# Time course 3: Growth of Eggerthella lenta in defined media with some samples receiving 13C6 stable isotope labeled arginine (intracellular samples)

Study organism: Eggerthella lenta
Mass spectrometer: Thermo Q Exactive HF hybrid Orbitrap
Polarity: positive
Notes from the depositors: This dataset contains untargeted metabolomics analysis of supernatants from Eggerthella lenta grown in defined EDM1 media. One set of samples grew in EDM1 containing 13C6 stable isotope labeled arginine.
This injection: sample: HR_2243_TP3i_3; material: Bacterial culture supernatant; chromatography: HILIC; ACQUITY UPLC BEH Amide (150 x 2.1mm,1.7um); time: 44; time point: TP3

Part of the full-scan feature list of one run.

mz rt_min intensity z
234.1152 4.61 6.0e4 -
317.1897 4.62 6.8e5 1
130.1592 4.62 4.2e5 -
125.0711 4.62 3.1e5 -
192.1598 4.62 3.0e5 -
215.1052 4.62 1.2e5 -
154.0864 4.62 8.9e4 -
881.6381 4.62 6.7e4 -
435.8197 4.62 6.3e4 -
194.1181 4.62 6.3e4 -
276.8972 4.62 6.2e4 -
214.2054 4.62 5.5e4 -
154.1228 4.62 5.4e4 -
248.8627 4.62 5.0e4 -
880.6353 4.62 4.9e4 -
201.9763 4.62 4.5e4 -
113.0710 4.62 9.0e4 -
214.0672 4.65 2.5e5 -
214.0602 4.65 1.1e5 -
73.0761 4.65 3.2e5 -
122.0966 4.65 2.8e5 -
105.0700 4.65 2.4e5 -
142.0040 4.65 1.6e5 -
214.1192 4.65 1.1e5 -
230.2477 4.65 7.9e4 -
128.9509 4.66 3.7e5 -
214.1227 4.66 1.2e5 -
182.9729 4.66 8.3e4 -
214.0549 4.66 8.2e4 -
99.0137 4.66 5.9e4 -
60.0575 4.66 5.6e4 -
176.9598 4.66 4.4e4 -
214.0463 4.67 4.4e4 -
115.9794 4.68 5.8e4 -
505.7497 4.68 5.1e4 -
61.0399 4.69 4.9e5 -
274.2743 4.69 2.6e5 1
364.7978 4.69 1.2e5 -
182.9977 4.69 8.9e4 -
141.9891 4.69 8.4e4 -
314.0144 4.69 4.6e4 -
141.9653 4.70 2.6e5 -
197.1673 4.70 9.7e4 -
198.1960 4.70 9.0e4 -
144.9887 4.70 5.7e4 -
196.1172 4.70 5.6e4 -
219.0482 4.70 5.4e4 -
246.8623 4.72 5.9e5 -
291.8847 4.72 1.6e5 -
96.9610 4.72 1.4e5 -
139.9988 4.72 1.2e5 -
160.9695 4.72 1.0e5 -
215.1039 4.72 1.0e5 -
464.7230 4.72 9.5e4 -
213.9747 4.72 5.2e4 -
182.9379 4.72 4.8e4 -
99.9691 4.72 4.5e4 -
433.8196 4.73 3.0e5 -
214.1496 4.73 2.9e5 -
198.1769 4.73 2.9e5 -
100.9321 4.73 2.8e5 -
326.9204 4.73 2.8e5 -
214.9718 4.73 1.7e5 -
116.1435 4.73 1.4e5 -
99.0138 4.73 9.9e4 -
196.1560 4.73 9.4e4 -
141.9290 4.73 8.8e4 -
314.8501 4.73 8.6e4 -
182.9399 4.73 8.4e4 -
304.9025 4.73 6.4e4 -
357.8239 4.73 6.2e4 -
121.0649 4.73 5.2e4 -
260.1510 4.73 4.5e4 -
105.9539 4.74 2.3e5 -
182.9950 4.74 2.3e5 -
359.8189 4.74 2.0e5 1
182.1905 4.74 1.9e5 -
140.9667 4.74 8.8e4 -
306.9019 4.74 7.1e4 -
286.8920 4.75 2.6e5 -
213.2129 4.75 1.6e5 -
246.2428 4.75 1.1e5 -
141.9905 4.75 8.5e4 -
196.2196 4.75 7.9e4 -
405.8243 4.75 7.6e4 -
183.0302 4.75 7.6e4 -
233.1218 4.75 7.4e4 -
322.2859 4.75 6.1e4 -
143.1543 4.75 5.5e4 -
404.8164 4.75 5.0e4 -
137.9985 4.75 4.7e4 -
142.4352 4.75 4.6e4 -
110.0201 4.76 4.5e5 -
141.9526 4.76 2.6e5 -
182.9761 4.76 2.2e5 -
318.7925 4.76 1.8e5 -
158.9725 4.76 1.5e5 -
134.0812 4.76 7.2e4 -
366.7980 4.76 6.9e4 -
419.7753 4.76 6.3e4 -
355.8768 4.76 5.8e4 -
100.0773 4.76 4.9e4 -
206.0668 4.76 4.9e4 -
363.7896 4.76 4.5e4 -
114.0663 4.77 6.2e5 -
88.0951 4.77 9.2e4 -
155.9744 4.77 9.0e4 -
196.2218 4.77 6.2e4 -
159.0267 4.77 5.2e4 -
218.1536 4.77 5.0e4 -
78.0422 4.77 5.6e4 -
183.9848 4.78 1.3e5 -
157.1701 4.78 1.1e5 -
99.0137 4.78 9.0e4 -
142.0040 4.79 1.7e5 -
141.9535 4.80 2.4e5 -
214.2104 4.80 4.6e4 -
115.9642 4.81 8.0e4 -
140.9667 4.81 6.3e4 -
137.0459 4.81 5.7e4 -
74.0935 4.81 5.3e4 -
140.9961 4.82 4.4e5 -
167.0932 4.82 1.8e5 -
327.9187 4.82 1.3e5 -
538.7231 4.82 1.1e5 1
198.1950 4.82 9.1e4 -
149.1301 4.82 7.1e4 -
200.0744 4.82 6.5e4 -
583.3769 4.82 6.1e4 2
389.5885 4.82 5.8e4 -
201.9763 4.82 5.7e4 -
214.1266 4.82 4.9e4 -
309.8954 4.82 4.8e4 -
107.0492 4.82 4.7e4 -
165.1251 4.83 2.2e5 -
182.9765 4.83 1.9e5 -
141.9668 4.83 1.8e5 -
104.0707 4.83 1.3e5 -
197.1677 4.83 9.0e4 -
196.1523 4.83 8.6e4 -
160.1083 4.83 8.5e4 -
60.0575 4.83 8.0e4 -
182.9688 4.83 7.3e4 -
306.2277 4.83 5.4e4 -
228.2323 4.83 5.3e4 -
218.0912 4.83 5.3e4 -
313.1435 4.83 5.2e4 -
206.0479 4.83 5.0e4 -
126.1109 4.83 4.8e4 -
138.9924 4.84 4.9e4 -
268.1042 4.85 5.9e5 1
128.1184 4.85 3.8e5 -
218.2119 4.85 2.5e5 -
76.0394 4.85 7.9e4 -
226.0122 4.85 6.4e4 -
106.0500 4.85 6.1e4 -
140.9668 4.85 5.1e4 -
505.7492 4.85 4.4e4 -
209.9459 4.86 7.4e4 -
196.1873 4.86 6.8e4 -
177.9799 4.86 5.1e4 -
168.9198 4.86 4.8e4 -
77.0390 4.87 7.1e5 -
125.1075 4.87 4.8e5 -
214.1089 4.87 3.5e5 -
215.1044 4.87 1.1e5 -
99.0137 4.87 1.0e5 -
214.9773 4.87 1.0e5 -
213.2075 4.87 9.8e4 -
227.2196 4.87 4.6e4 -
214.1505 4.88 1.9e5 -
277.8604 4.88 5.9e4 -
233.1219 4.88 5.8e4 -
348.2383 4.88 5.5e4 -
141.9534 4.90 2.0e5 -
214.0604 4.90 7.1e4 -
144.0810 4.91 1.5e5 -
77.9989 4.91 6.7e4 -
89.5068 4.92 2.2e5 -
317.2803 4.92 6.2e4 -
115.1231 4.93 3.2e5 -
244.8670 4.93 7.7e4 -
102.1279 4.94 5.6e5 -
102.0914 4.94 4.6e5 -
198.1769 4.94 2.7e5 -
196.1803 4.94 2.5e5 -
84.0809 4.94 2.5e5 -
99.0918 4.94 1.6e5 -
196.1560 4.94 1.1e5 -
649.6025 4.94 8.5e4 -
407.8233 4.94 6.7e4 -
97.9726 4.94 5.1e4 -
195.1858 4.94 4.8e4 -
80.0496 4.94 4.6e4 -
542.7000 4.94 4.5e4 -
129.1023 4.94 1.2e5 -
99.0137 4.94 1.2e5 -
214.1238 4.94 7.7e4 -
271.2020 4.94 6.1e4 -
154.1340 4.94 5.9e4 -
